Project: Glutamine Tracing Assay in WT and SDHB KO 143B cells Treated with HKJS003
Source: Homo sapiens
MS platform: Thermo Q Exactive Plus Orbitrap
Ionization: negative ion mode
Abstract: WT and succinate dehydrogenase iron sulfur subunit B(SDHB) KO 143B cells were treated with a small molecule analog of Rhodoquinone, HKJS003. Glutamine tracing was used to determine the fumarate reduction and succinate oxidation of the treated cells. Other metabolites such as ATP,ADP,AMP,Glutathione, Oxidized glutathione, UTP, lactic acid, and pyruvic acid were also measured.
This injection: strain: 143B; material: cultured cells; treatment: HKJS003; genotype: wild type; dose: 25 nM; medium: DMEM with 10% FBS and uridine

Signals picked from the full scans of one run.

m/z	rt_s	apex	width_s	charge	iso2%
173.104	778	2.2e6	22	1	-
106.040	779	8.7e6	7	-	-
131.082	779	3.7e5	22	-	-
136.051	781	9.9e5	9	-	-
106.040	788	9.3e6	23	-	-
136.051	788	9.3e5	12	-	-
157.123	794	3.8e6	303	-	-
136.051	798	9.6e5	12	-	-
136.051	811	1.3e6	6	-	-
106.040	812	1.2e7	7	-	-
132.056	820	2.7e6	62	1	-
136.051	820	1.2e6	9	-	-
198.078	820	4.2e5	39	-	-
152.046	820	3.7e5	39	-	-
157.123	821	3.9e6	103	-	-
143.107	821	1.0e6	231	-	-
136.051	831	1.3e6	10	1	-
107.024	831	1.0e6	39	-	-
94.003	831	4.5e5	9	-	-
145.051	833	2.6e6	39	-	-
131.035	833	1.9e6	36	1	-
122.035	833	1.7e6	57	-	-
157.051	833	1.1e6	55	1	-
90.009	833	8.0e5	26	-	-
93.008	833	7.3e5	35	-	-
147.067	833	6.9e5	55	-	-
119.024	833	5.3e5	39	-	-
177.077	833	4.8e5	55	-	-
144.056	833	4.5e5	39	-	-
116.024	833	4.4e5	54	-	-
146.071	833	3.8e5	39	-	-
201.078	833	3.5e5	55	-	-
106.040	838	9.6e6	7	-	-
136.051	838	9.4e5	6	-	-
106.040	844	7.9e6	7	-	-
136.051	854	1.3e6	7	-	-
136.051	865	6.5e5	6	-	-
136.051	869	7.1e5	4	-	-
136.051	875	9.1e5	6	-	-
106.040	876	8.8e6	10	-	-
